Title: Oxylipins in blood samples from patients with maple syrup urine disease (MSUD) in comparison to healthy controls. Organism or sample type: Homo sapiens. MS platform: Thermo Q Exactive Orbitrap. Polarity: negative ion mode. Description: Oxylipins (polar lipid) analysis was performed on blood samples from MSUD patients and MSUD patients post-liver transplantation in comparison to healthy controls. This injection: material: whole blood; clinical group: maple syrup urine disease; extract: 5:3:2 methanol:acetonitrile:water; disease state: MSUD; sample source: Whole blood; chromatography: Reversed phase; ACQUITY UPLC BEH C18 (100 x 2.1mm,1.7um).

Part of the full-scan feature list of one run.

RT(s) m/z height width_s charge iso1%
274 560.210 7.5e4 3 - -
274 576.187 6.1e4 3 - -
274 498.190 5.6e4 2 - -
274 134.893 1.7e5 14 - -
274 241.072 1.2e5 36 - -
274 478.167 1.1e5 3 1 32
274 476.207 8.1e4 3 - -
274 414.219 6.4e4 3 - -
274 438.197 5.6e4 3 - -
275 295.228 4.3e5 4 1 22
275 494.339 1.1e5 14 - -
275 139.006 1.1e5 123 - -
275 305.176 1.0e5 5 - -
275 724.305 9.6e4 3 1 32
275 303.233 8.5e4 2 - -
275 523.310 7.2e4 2 - -
275 632.357 6.5e4 3 - -
275 489.232 6.1e4 5 - -
275 656.318 5.8e5 3 1 31
275 100.932 5.7e5 40 - -
275 578.302 2.9e5 3 1 34
275 528.309 2.2e5 3 1 35
275 640.293 1.0e5 3 - -
275 734.368 9.3e4 3 1 46
275 660.256 8.2e4 3 - -
275 702.311 6.0e4 5 - -
276 299.259 2.6e5 11 - -
276 243.196 1.6e5 3 - -
276 468.273 8.0e4 3 - -
276 592.266 3.8e5 3 1 30
276 461.220 1.1e5 4 2 41
276 183.012 9.8e4 8 - -
276 438.263 5.4e4 3 - -
276 279.163 4.9e5 4 1 17
276 493.336 3.6e5 14 - -
276 379.156 1.6e5 8 1 23
276 768.430 7.0e4 5 1 49
276 766.415 5.4e4 9 - -
277 484.305 2.1e5 3 1 23
277 619.289 2.0e5 3 - -
